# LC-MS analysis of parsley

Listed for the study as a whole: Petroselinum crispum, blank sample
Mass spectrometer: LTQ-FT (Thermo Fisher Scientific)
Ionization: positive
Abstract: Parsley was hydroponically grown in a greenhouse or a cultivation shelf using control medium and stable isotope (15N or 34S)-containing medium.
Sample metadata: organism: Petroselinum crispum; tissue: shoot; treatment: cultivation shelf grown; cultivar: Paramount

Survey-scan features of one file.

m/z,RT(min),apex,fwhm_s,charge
737.2299,46.86,4.5e4,17,1
1301.3062,46.89,7.6e4,13,1
841.2408,46.95,4.8e4,13,1
609.3488,46.95,4.2e4,15,1
593.2807,47.02,1.3e5,15,1
845.4392,47.02,6.7e4,24,-
479.1187,47.02,4.5e4,16,-
395.1913,47.05,5.1e4,18,1
451.0872,47.08,1.1e5,20,-
667.1505,47.08,4.0e4,20,1
1059.2990,47.11,6.4e4,12,1
375.1551,47.19,6.5e4,17,1
525.3635,47.19,6.2e4,17,1
823.2663,47.19,6.0e4,14,1
1034.5544,47.19,5.5e4,10,1
614.2916,47.19,5.0e4,10,-
723.1408,47.19,3.9e4,17,1
667.1512,47.22,3.7e4,19,-
865.2204,47.27,6.6e4,10,1
399.1651,47.27,5.7e4,15,1
931.4398,47.27,4.2e4,24,1
434.2021,47.30,1.0e5,15,1
855.3879,47.33,4.2e4,17,1
1083.2643,47.39,5.8e4,15,1
464.2493,47.39,5.3e4,14,-
701.2805,47.39,3.8e4,14,1
486.2546,47.42,1.0e5,7,-
681.1673,47.44,6.0e4,14,1
522.2241,47.44,5.1e4,18,1
614.3099,47.47,8.6e4,16,-
552.8763,47.47,8.1e4,13,-
521.1295,47.50,1.3e5,15,1
502.6151,47.54,5.2e4,14,-
469.2186,47.54,3.8e4,17,-
954.4780,47.57,1.3e5,10,1
614.2961,47.57,1.2e5,16,-
552.8671,47.57,1.1e5,16,-
807.3152,47.57,6.3e4,8,-
452.1189,47.57,5.2e4,11,-
368.5816,47.57,3.8e4,15,-
502.6075,47.60,7.2e4,16,-
321.0819,47.60,5.2e4,13,-
130.2342,47.60,4.6e4,11,-
552.8590,47.63,6.2e4,14,-
789.8036,47.63,5.7e4,18,-
1303.2270,47.63,4.3e4,42,-
614.2772,47.63,4.2e4,11,-
691.0817,47.66,1.0e5,16,-
691.0979,47.69,1.0e5,11,-
130.2342,47.72,9.2e4,8,-
655.1666,47.72,6.6e4,15,-
610.5676,47.75,5.4e4,97,-
651.0794,47.75,4.8e4,31,1
651.0690,47.75,3.7e4,26,1
502.6240,47.77,1.2e5,9,-
673.2216,47.77,1.0e5,99,-
959.6789,47.77,1.0e5,101,-
967.4198,47.77,9.7e4,99,-
1105.7420,47.77,8.2e4,11,-
651.3479,47.77,8.2e4,19,1
563.8344,47.77,8.2e4,99,-
677.0218,47.77,7.7e4,95,-
560.7589,47.77,6.3e4,92,-
460.7410,47.77,6.1e4,16,-
425.2992,47.77,6.0e4,21,-
450.5054,47.77,4.9e4,95,-
962.2455,47.79,1.3e5,99,-
271.0585,47.79,1.3e5,17,1
561.1962,47.79,1.2e5,95,-
614.7402,47.79,1.1e5,95,-
519.2120,47.79,9.8e4,99,2
519.1143,47.79,9.2e4,15,-
655.1687,47.79,9.2e4,14,-
518.4638,47.79,6.5e4,97,2
483.0723,47.79,5.9e4,97,-
481.7787,47.79,5.8e4,97,-
613.6916,47.79,5.5e4,99,-
482.1015,47.79,5.2e4,97,-
518.0906,47.79,4.7e4,46,2
654.3120,47.79,4.5e4,21,-
518.3394,47.79,4.4e4,56,-
751.7718,47.79,4.3e4,95,-
519.9621,47.79,4.1e4,27,-
520.9658,47.79,4.0e4,47,2
425.3047,47.79,3.8e4,9,-
750.2046,47.82,1.2e5,97,-
130.2342,47.82,1.1e5,24,-
747.0892,47.82,9.9e4,97,-
560.3223,47.82,9.5e4,100,-
1122.3605,47.82,8.7e4,25,-
675.7502,47.82,8.4e4,94,-
562.0729,47.82,6.7e4,58,-
1343.8815,47.82,5.7e4,34,-
518.8376,47.82,5.5e4,98,2
921.4770,47.82,5.1e4,9,-
517.3456,47.82,5.1e4,60,2
839.1645,47.82,4.9e4,97,-
519.5868,47.82,4.6e4,97,2
963.5340,47.82,4.4e4,37,-
843.0972,47.85,1.2e5,97,-
